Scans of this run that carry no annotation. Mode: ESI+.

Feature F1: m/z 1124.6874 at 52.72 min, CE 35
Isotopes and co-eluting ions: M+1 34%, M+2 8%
863.6328 24
864.5387 16
898.6350 16
899.6168 17
994.5552 74
995.5844 65
1037.7229 28
1038.6794 36
1061.8184 12
1065.7192 857
1066.6448 999
1067.5861 13
1095.6554 35
1096.6030 37
1105.6941 209
1106.6770 250

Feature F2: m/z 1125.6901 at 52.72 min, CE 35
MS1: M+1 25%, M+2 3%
864.6007 23
865.5778 16
882.4019 13
899.6134 14
900.7133 17
994.7134 12
995.6993 61
996.7402 67
1038.7188 23
1039.6785 35
1062.8542 11
1063.6823 13
1066.6119 798
1067.6455 999
1068.6292 12
1096.6631 30
1097.7839 48
1106.6541 150
1107.6387 266

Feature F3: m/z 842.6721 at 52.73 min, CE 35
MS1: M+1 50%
280.2641 13
489.4047 12
531.5007 14
549.0900 13
564.5966 15
662.5120 158
663.6352 11
669.7469 12
679.1924 19
680.5600 999
696.0435 14
730.6443 10
753.4781 31
767.8928 17
788.6611 12
795.7372 10
805.7759 16
810.8962 12
823.6565 25
824.4204 88
825.1720 11

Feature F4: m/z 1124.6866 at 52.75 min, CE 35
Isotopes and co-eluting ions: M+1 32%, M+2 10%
863.5068 22
864.4512 15
898.5598 16
899.5836 15
949.5953 11
994.5667 82
995.6362 83
1037.6479 30
1038.6809 44
1061.7441 16
1062.7964 16
1065.6765 950
1066.6309 999
1067.6522 11
1095.6123 29
1096.7275 46
1105.7727 249
1106.7350 208

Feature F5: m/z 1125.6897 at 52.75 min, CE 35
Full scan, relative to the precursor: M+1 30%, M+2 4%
863.5581 12
864.4784 14
865.5327 12
899.5674 18
900.6478 10
949.5392 15
995.5549 64
996.5463 64
1038.6829 24
1039.6681 29
1062.7902 12
1063.6523 20
1065.9594 121
1066.6587 669
1067.5913 999
1068.6050 18
1096.6862 33
1097.6805 31
1106.6282 160
1107.6523 246

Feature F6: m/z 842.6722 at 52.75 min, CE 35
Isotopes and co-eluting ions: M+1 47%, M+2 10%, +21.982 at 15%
277.2687 17
505.0637 12
554.1299 12
622.6860 11
644.3261 14
661.8802 24
662.5995 85
680.4584 999
754.7857 11
762.5665 11
768.4495 30
777.2145 11
801.9420 12
811.0018 21
824.4557 73

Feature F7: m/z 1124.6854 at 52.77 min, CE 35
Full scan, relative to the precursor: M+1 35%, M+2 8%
863.7072 18
864.6278 17
898.5116 12
899.5377 12
949.6595 10
994.5844 48
995.5551 77
1037.6437 17
1038.7773 29
1062.5730 16
1065.6208 455
1066.6207 999
1067.7253 14
1095.6243 21
1096.7141 34
1105.6594 103
1106.6376 257

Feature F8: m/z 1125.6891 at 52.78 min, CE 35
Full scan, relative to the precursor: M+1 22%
863.7150 10
864.5382 22
899.6581 15
900.7096 11
995.0156 18
995.6774 57
996.5898 48
1038.7140 35
1039.5968 27
1062.6521 15
1063.7605 11
1066.5677 999
1067.6106 786
1096.6191 28
1097.6311 33
1106.0479 19
1106.6838 221
1107.6255 207

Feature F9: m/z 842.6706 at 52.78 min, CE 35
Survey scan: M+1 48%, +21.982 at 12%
515.1922 14
545.5388 12
552.7576 12
562.3755 12
570.5640 10
662.5698 138
680.3403 999
681.2999 16
723.0414 19
725.3906 21
752.5175 16
806.8292 15
809.8593 31
824.6043 65
833.6575 11

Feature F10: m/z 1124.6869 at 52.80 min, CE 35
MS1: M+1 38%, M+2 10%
863.5146 14
864.5671 23
898.4692 15
899.4600 14
949.2461 12
994.6066 54
995.6201 71
1037.7241 24
1038.6631 26
1061.8239 11
1062.8170 10
1065.6609 642
1066.6387 999
1067.6082 16
1095.6321 21
1096.6827 44
1105.7715 165
1106.7732 210

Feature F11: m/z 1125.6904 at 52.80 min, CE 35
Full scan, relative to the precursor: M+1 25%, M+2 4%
864.5286 18
865.3647 17
899.5608 14
900.6827 13
994.8036 15
995.6938 54
996.6687 61
1038.6484 26
1039.6615 39
1063.8210 15
1066.5734 675
1067.6101 999
1068.5781 14
1096.6504 21
1097.6328 42
1106.6299 128
1107.6418 260

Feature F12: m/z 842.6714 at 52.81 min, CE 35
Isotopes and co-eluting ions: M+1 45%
404.4071 11
544.6042 12
561.2574 22
662.5430 101
680.4918 999
682.5168 25
693.5908 12
703.0770 16
725.2411 15
806.5243 35
813.0224 22
819.9216 40
824.5242 57

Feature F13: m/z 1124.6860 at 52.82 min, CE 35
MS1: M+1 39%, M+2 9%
863.4919 24
864.5874 23
898.5179 13
899.5013 11
948.6597 11
994.5852 59
995.6964 62
1037.6251 19
1038.6289 30
1061.6790 10
1062.7046 12
1065.5990 698
1066.6383 999
1067.5729 13
1095.5818 24
1096.6965 31
1105.6569 162
1106.6255 253

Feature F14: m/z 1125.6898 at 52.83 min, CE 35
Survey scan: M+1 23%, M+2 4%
864.5411 18
865.5747 15
899.5731 16
900.6580 14
950.6152 13
994.8531 12
995.6641 63
996.6409 61
1038.5693 30
1039.6887 38
1062.7748 12
1063.7124 14
1065.8599 92
1066.6144 797
1067.6080 999
1096.5896 36
1097.6472 34
1106.6001 195
1107.6470 270

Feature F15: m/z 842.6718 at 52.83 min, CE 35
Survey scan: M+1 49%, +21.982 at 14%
520.4598 16
598.4615 13
626.7836 12
631.5880 16
662.5587 93
680.4094 999
752.6602 15
773.5278 11
806.2111 20
817.5256 11
819.6613 24
824.2058 57
824.8389 11

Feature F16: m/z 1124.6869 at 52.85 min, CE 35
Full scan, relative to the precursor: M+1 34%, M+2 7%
863.5031 24
864.5873 15
898.5607 12
899.5349 20
994.5464 63
995.6425 73
1037.8986 31
1038.7295 38
1062.7333 21
1065.6658 729
1066.6520 999
1067.6553 19
1095.5526 27
1096.6375 33
1105.6869 189
1106.7000 267

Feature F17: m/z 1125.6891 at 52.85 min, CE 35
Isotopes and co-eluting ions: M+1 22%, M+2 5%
864.5325 20
865.5588 12
899.5885 11
949.6892 13
995.0427 22
995.7954 61
996.6842 38
1038.7246 31
1039.6738 29
1062.6726 16
1063.8186 14
1066.6057 999
1067.6396 643
1096.6631 36
1097.7986 24
1106.6543 220
1107.6956 181

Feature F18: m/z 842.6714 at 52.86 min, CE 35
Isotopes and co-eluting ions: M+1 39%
644.2922 12
662.6438 120
680.4120 999
692.6599 10
725.5255 19
731.6097 10
752.3358 11
761.0626 14
810.1870 16
810.9532 21
820.8730 11
823.8378 15
824.6003 101

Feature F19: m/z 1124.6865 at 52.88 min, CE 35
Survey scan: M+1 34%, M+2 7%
863.4246 23
864.3857 17
898.5463 12
899.5648 17
948.8386 12
949.6670 13
994.5474 57
995.6106 67
1037.6366 27
1038.6609 35
1061.6724 11
1062.6868 12
1065.6436 741
1066.6190 999
1067.5856 18
1095.5764 23
1096.6078 37
1105.6516 186
1106.6251 250

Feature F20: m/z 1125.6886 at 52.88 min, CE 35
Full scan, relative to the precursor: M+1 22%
864.5532 20
865.6561 17
882.2152 11
900.5613 11
950.6006 13
995.6199 48
996.6763 65
1038.5967 28
1039.5831 45
1063.8113 11
1066.5952 737
1067.6240 999
1068.5513 12
1096.6593 29
1097.6663 45
1106.6622 142
1107.6926 259

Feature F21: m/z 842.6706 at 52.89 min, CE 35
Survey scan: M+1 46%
467.4933 17
500.7501 13
501.7193 12
538.8298 23
553.4144 41
554.2408 14
573.6519 13
604.1659 14
644.5842 26
662.6186 91
669.6636 25
672.6680 13
679.7662 67
680.3820 999
681.0465 29
687.4761 11
782.1967 12
806.7753 14
810.5219 20
823.4920 33
824.7334 51
825.5496 26

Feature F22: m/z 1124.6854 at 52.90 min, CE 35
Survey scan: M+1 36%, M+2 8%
863.5166 15
864.6312 15
898.5115 17
899.5248 13
994.5238 51
995.6694 84
1037.6052 27
1038.6492 30
1061.6583 10
1062.7407 18
1065.6206 558
1066.6177 999
1067.6495 29
1095.5911 33
1096.6115 27
1105.6321 149
1106.6274 246

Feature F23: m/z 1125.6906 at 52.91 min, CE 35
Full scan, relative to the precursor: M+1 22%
864.5692 22
865.5813 18
899.6229 13
900.6349 17
949.9647 12
995.4768 59
996.5952 62
1038.6827 26
1039.6526 42
1063.1143 11
1066.6058 789
1067.6350 999
1096.7046 28
1097.7517 28
1106.6381 169
1107.6313 287

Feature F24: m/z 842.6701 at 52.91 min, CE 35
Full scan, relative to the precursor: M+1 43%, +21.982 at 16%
377.4100 10
454.5062 16
531.4842 11
662.5717 91
680.4540 999
681.1304 11
725.3318 16
806.6122 14
810.1343 18
824.2149 17
824.8347 41

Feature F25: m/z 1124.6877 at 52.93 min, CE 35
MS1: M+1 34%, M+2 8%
863.5264 15
864.4784 20
882.5529 11
898.4039 10
994.5826 49
995.5947 69
1037.6047 20
1038.6807 33
1062.5918 11
1065.6512 579
1066.6338 999
1067.5989 22
1095.6875 22
1096.7515 33
1105.6954 139
1106.6450 235

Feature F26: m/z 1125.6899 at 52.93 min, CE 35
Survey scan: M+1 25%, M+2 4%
864.5583 19
865.4846 18
899.5687 12
900.6724 13
950.6704 10
994.8047 14
995.6010 57
996.6838 67
1038.7930 32
1039.6833 36
1063.6985 16
1065.9363 104
1066.6978 787
1067.6365 999
1096.7021 30
1097.7048 39
1106.6486 186
1107.6655 256

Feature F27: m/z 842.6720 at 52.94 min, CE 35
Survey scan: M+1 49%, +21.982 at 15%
562.6223 13
662.5640 114
680.3969 999
681.0264 17
711.6299 22
725.4759 24
768.7756 15
774.1404 10
777.4509 27
802.7315 13
814.5956 14
824.6288 53
825.8449 23

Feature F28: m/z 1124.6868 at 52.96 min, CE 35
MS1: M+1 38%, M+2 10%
863.5265 21
864.4941 21
882.6035 11
898.5365 14
899.5342 15
949.6432 12
994.6204 51
995.6584 63
1037.6233 20
1038.6301 46
1061.6062 10
1062.8284 14
1065.6675 591
1066.6094 999
1067.5723 20
1095.5735 20
1096.7090 38
1105.7004 139
1106.6553 256

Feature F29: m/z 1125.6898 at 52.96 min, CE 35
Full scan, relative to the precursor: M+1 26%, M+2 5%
864.4860 20
865.6199 15
882.6360 11
899.5515 15
900.6200 11
949.6104 15
950.7482 13
968.5537 10
995.6492 65
996.6235 69
1038.6296 32
1039.6383 39
1063.7096 15
1066.5649 852
1067.6042 999
1068.5619 18
1096.6084 27
1097.6602 43
1106.6130 173
1107.6389 272

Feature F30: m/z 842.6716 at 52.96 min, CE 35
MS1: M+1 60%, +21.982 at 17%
574.1329 12
626.5042 11
646.9046 23
662.5615 111
679.8584 52
680.5502 999
687.5648 11
768.7659 17
785.8292 13
806.6458 22
810.1435 17
812.9850 15
823.8002 12
824.6865 41

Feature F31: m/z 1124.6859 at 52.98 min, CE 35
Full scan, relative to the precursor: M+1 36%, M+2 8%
863.5270 19
864.5084 20
898.5154 19
899.6899 15
948.6050 14
949.5806 13
994.5912 67
995.6632 67
1037.6022 36
1038.6012 37
1061.6953 12
1062.8195 15
1065.6854 999
1066.6125 861
1067.6219 11
1095.6775 41
1096.7322 37
1105.6970 216
1106.6538 236

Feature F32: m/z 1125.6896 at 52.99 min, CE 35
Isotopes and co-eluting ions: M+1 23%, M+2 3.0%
863.4484 11
864.4725 39
865.6461 21
883.5568 11
899.6021 24
949.5677 13
995.5153 98
996.6436 59
1038.5828 39
1039.6572 38
1062.6628 25
1063.8569 16
1066.0614 177
1066.7040 999
1067.6479 955
1096.6418 49
1097.6741 33
1106.6533 293
1107.6610 253

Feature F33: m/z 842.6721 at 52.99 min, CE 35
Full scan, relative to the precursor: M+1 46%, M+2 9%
295.1081 12
298.3506 12
468.3435 13
521.2220 15
549.4908 14
599.4913 11
630.2675 12
644.3163 16
651.8246 20
662.5850 109
680.4586 999
682.2535 22
700.3865 12
725.3459 12
797.6935 11
810.5753 69
819.5717 24
824.2944 46
824.9249 23
828.5394 11
833.7610 16

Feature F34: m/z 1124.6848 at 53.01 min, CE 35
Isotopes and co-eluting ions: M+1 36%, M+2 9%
863.5865 27
864.5594 17
898.6017 15
899.5366 16
948.5156 11
949.5474 12
994.6313 72
995.7224 68
1037.6846 34
1038.7295 33
1061.7136 10
1062.6570 12
1065.6777 999
1066.6049 954
1067.6549 13
1095.7078 38
1096.6440 31
1105.6241 214
1106.6260 235

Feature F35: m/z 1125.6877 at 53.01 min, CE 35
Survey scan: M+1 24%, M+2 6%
864.4839 26
865.4227 16
899.5328 15
900.7360 19
950.6581 12
994.6670 12
995.5830 71
996.7222 63
1038.6562 26
1039.6475 34
1062.6489 12
1063.7966 15
1066.5930 999
1067.6116 924
1096.5776 33
1097.6763 32
1106.6616 232
1107.6582 222

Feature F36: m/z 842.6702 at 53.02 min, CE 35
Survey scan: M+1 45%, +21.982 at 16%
435.1661 11
494.6011 17
553.3104 11
644.6832 32
662.5871 164
678.7822 11
679.9517 115
680.5992 999
699.1202 18
725.3785 11
770.7194 11
802.1660 19
822.8375 12
824.7850 54

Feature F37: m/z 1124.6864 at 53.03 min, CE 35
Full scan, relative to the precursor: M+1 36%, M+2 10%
863.5439 21
864.5216 19
898.4370 11
899.5409 10
949.6060 18
994.4951 48
995.6072 60
1037.6665 22
1038.6355 38
1061.9043 15
1065.6577 574
1066.6219 999
1067.5304 16
1095.6232 29
1096.6997 33
1105.5947 122
1106.6365 256

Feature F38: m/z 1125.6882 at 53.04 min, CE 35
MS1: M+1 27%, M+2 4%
863.7874 15
864.6024 25
865.5658 18
899.5851 18
900.5366 11
949.6801 14
950.7014 13
994.8811 21
995.6191 75
996.5859 64
1038.6356 38
1039.6173 31
1062.7051 16
1063.6495 16
1066.0812 248
1066.7021 999
1067.6602 957
1068.5093 11
1096.6571 48
1097.6504 40
1106.6112 285
1107.7404 244

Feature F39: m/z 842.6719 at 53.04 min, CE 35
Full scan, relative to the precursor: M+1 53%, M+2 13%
459.2803 25
561.5817 12
583.5805 19
600.5150 11
644.3654 21
662.4326 112
680.4654 999
725.5182 14
774.4979 11
796.4689 16
806.5702 13
810.4800 13
824.6004 31
825.7604 13

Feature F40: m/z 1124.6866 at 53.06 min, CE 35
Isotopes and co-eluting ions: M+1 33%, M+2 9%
863.4585 25
864.5631 18
898.6239 18
899.5430 11
948.6517 11
949.6401 12
994.6044 76
995.5968 58
1037.6755 30
1038.6638 34
1061.7803 15
1062.7783 14
1065.7061 999
1066.6270 877
1067.6199 13
1095.5858 32
1096.7244 40
1105.6472 215
1106.6655 212

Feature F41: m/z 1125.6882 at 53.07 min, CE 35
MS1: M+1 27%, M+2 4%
864.5833 25
865.5648 12
899.5525 18
900.7131 13
949.6637 13
994.7314 20
995.6162 83
996.6295 64
1038.7565 37
1039.6064 30
1062.7614 16
1063.8259 12
1066.0510 262
1066.6997 999
1067.6390 799
1068.5109 11
1096.6121 42
1097.6584 32
1105.9448 10
1106.6534 258
1107.6519 206

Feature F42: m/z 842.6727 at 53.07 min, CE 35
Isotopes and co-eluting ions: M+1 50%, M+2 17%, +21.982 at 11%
587.1125 17
654.3821 10
655.1379 11
661.7604 16
662.6206 114
671.8417 16
678.8300 11
680.4181 999
681.1457 25
681.8635 12
694.1147 19
711.5607 49
740.9686 14
743.5678 19
801.5975 18
806.4446 12
810.2725 15
819.8088 28
823.6780 39
824.5967 28
833.7518 11

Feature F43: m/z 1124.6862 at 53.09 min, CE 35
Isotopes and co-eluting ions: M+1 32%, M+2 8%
863.4780 15
864.5964 16
898.5115 13
899.6138 17
949.7009 12
994.6404 51
995.6392 61
1037.6364 24
1038.6064 38
1062.6637 12
1065.6169 643
1066.6382 999
1067.7156 11
1095.6154 20
1096.6748 35
1105.6814 152
1106.6680 227

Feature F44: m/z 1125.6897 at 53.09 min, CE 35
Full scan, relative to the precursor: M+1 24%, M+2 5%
864.4985 19
865.5087 13
899.5710 11
900.7251 18
949.4491 14
950.5527 11
995.6776 67
996.7231 59
1038.6825 26
1039.6697 33
1062.6858 13
1063.8665 21
1066.5989 999
1067.6248 907
1068.6139 11
1096.6270 35
1097.6322 38
1106.5879 202
1107.6295 259

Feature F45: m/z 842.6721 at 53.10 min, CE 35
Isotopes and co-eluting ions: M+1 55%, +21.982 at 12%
502.3836 11
593.0721 11
662.5130 132
664.1970 10
679.9628 103
680.5847 999
703.4599 10
712.1413 14
725.6110 15
760.7573 22
765.8367 20
768.6946 22
782.6527 14
801.6514 25
807.7150 11
810.0971 15
819.7650 19
824.4336 44
825.0982 33

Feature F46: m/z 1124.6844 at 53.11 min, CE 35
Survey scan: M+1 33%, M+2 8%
863.4392 23
864.4948 14
898.6199 15
899.5768 13
994.6305 47
995.5802 65
1037.6504 23
1038.5714 39
1062.6384 17
1065.6108 572
1066.6300 999
1067.6775 23
1095.4980 12
1096.5864 41
1105.6472 125
1106.6282 251

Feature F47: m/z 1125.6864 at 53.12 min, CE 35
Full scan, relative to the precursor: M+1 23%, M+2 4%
864.4722 19
865.4910 19
882.5286 10
899.6049 16
900.5951 11
949.5216 13
994.5845 10
995.5911 59
996.5682 67
1038.6915 37
1039.6862 39
1062.6545 17
1063.6794 12
1066.1449 215
1066.7679 790
1067.6250 999
1068.5924 10
1096.6707 32
1097.6537 40
1106.6357 226
1107.6940 263

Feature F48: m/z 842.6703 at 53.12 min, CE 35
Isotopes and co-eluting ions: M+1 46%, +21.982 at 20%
269.3279 13
487.7928 17
633.5888 17
642.4112 12
644.4114 32
662.5607 171
680.5144 999
696.4915 20
698.3485 14
700.3958 21
711.3532 11
725.5933 18
749.7402 19
769.1075 36
777.3494 15
824.4222 122
825.3984 53

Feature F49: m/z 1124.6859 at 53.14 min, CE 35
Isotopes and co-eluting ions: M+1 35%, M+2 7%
863.5187 25
864.4880 20
898.5498 16
899.5636 14
949.6498 10
994.6443 57
995.7075 66
1037.6461 27
1038.7036 35
1062.7529 15
1065.6289 769
1066.5906 999
1067.6952 12
1095.5767 27
1096.6780 32
1105.6469 158
1106.6157 239

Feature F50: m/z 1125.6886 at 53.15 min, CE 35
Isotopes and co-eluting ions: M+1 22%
864.5490 29
865.5188 23
882.5961 11
899.5209 22
994.8706 13
995.5865 65
996.6173 59
1038.6409 37
1039.6044 45
1062.7190 13
1063.6763 11
1065.9347 145
1066.6631 925
1067.6211 999
1068.5676 16
1096.6643 35
1097.6923 34
1106.5994 246
1107.6594 251

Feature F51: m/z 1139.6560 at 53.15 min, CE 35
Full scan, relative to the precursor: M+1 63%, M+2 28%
879.6002 11
914.4976 10
1010.6445 47
1053.5197 34
1077.7332 11
1081.5503 999
1082.5938 15
1111.7791 24
1121.6208 390

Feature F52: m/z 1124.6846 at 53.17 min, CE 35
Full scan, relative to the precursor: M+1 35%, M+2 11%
863.5806 14
864.5504 17
898.4178 14
899.6543 13
949.6122 11
994.6168 65
995.5991 74
1037.5947 31
1038.6169 41
1062.7515 22
1065.6212 751
1066.6321 999
1067.5906 18
1095.5665 20
1096.7324 36
1105.6464 177
1106.6588 257

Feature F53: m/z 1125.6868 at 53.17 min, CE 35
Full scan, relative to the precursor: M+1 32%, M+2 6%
864.5049 22
865.5518 19
882.5731 12
899.6196 19
900.5933 13
949.6685 13
950.6531 12
994.9305 17
995.6382 62
996.6091 71
1038.1030 10
1038.7910 33
1039.6700 35
1062.7297 15
1063.6936 15
1066.6176 999
1067.6418 954
1096.7620 37
1097.6996 35
1106.6395 216
1107.6688 225

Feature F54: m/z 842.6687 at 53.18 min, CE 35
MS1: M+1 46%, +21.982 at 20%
270.9910 12
467.2776 11
587.5216 20
627.4456 17
629.4588 11
661.7162 15
662.5382 105
680.4183 999
691.2255 11
703.7546 33
711.3564 16
722.4428 13
725.6259 16
753.3076 17
760.7567 15
761.6158 18
768.0367 15
778.0648 28
782.1075 13
820.5143 11
824.3503 105
825.0363 19

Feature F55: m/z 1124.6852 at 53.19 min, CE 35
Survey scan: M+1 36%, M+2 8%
863.4988 27
864.6001 25
881.7883 11
898.7736 15
899.7312 11
948.6737 13
949.6514 10
994.5195 76
995.6875 66
1037.7131 33
1038.6897 35
1061.6990 13
1062.7783 15
1065.6870 999
1066.6273 874
1067.7197 11
1095.6179 33
1096.6265 30
1105.6373 216
1106.6707 231

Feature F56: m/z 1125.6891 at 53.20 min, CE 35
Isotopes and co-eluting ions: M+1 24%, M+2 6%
864.4733 24
865.4796 15
882.5792 13
899.5645 15
995.5493 52
996.6375 68
1038.8132 26
1039.6926 39
1063.7686 12
1066.6141 699
1067.6243 999
1068.6394 13
1096.6665 29
1097.6765 31
1106.6516 162
1107.6777 267

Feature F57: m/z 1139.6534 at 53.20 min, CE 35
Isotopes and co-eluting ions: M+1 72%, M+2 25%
914.5792 14
1010.5529 41
1053.7594 28
1081.5803 999
1082.6674 22
1111.6672 30
1121.6089 395

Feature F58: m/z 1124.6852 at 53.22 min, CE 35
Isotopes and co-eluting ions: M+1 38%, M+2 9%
863.6858 21
864.5992 19
898.5756 15
899.6060 14
949.6606 14
994.6029 49
995.6117 67
1037.6167 23
1038.6440 36
1062.6823 14
1065.0610 27
1065.6726 549
1066.6381 999
1067.5917 14
1095.6505 22
1096.6843 43
1105.6411 117
1106.6295 252

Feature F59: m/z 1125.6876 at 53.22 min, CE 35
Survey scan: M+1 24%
864.5050 21
865.4840 12
882.4751 15
899.5049 17
900.6016 12
949.5350 12
995.0951 25
995.7405 58
996.6959 60
1038.5989 32
1039.5928 25
1062.7686 16
1063.7744 11
1065.9062 140
1066.6726 999
1067.6317 936
1068.5114 12
1096.6692 49
1097.6367 41
1106.6006 234
1107.6042 242

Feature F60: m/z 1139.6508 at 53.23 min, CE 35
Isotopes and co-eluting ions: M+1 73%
914.5638 12
1010.5452 34
1053.5873 21
1081.5544 999
1082.4648 23
1111.5393 21
1121.5994 379
1122.6501 11

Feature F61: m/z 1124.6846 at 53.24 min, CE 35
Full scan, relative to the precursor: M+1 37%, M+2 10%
863.4810 22
864.5726 25
898.5712 11
899.5367 16
949.5527 19
994.5923 63
995.5665 65
1037.6301 33
1038.6406 39
1061.6364 10
1062.8052 15
1065.6018 892
1066.5869 999
1067.5651 28
1095.6320 43
1096.6124 41
1105.6628 171
1106.6143 265

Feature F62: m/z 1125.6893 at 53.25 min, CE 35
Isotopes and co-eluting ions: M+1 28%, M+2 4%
864.5460 22
865.5706 18
899.5104 15
900.6354 16
950.7474 11
967.4222 11
994.5760 13
995.6176 69
996.6396 77
1038.7076 25
1039.6091 44
1063.7683 18
1066.0598 197
1066.7756 863
1067.6790 999
1068.5250 15
1096.8628 30
1097.7625 39
1106.6431 199
1107.6714 336

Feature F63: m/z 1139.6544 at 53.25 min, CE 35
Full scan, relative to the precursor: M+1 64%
1010.5231 51
1053.5985 32
1081.5674 999
1082.6941 20
1111.7324 32
1121.6589 381

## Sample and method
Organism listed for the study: Brassica oleracea var. capitata
Mass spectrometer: LTQ-FT (Thermo Fisher Scientific)
Sample: tissue: leaf; cultivar: YR Tenkuu; organism: Brassica oleracea var. capitata
Data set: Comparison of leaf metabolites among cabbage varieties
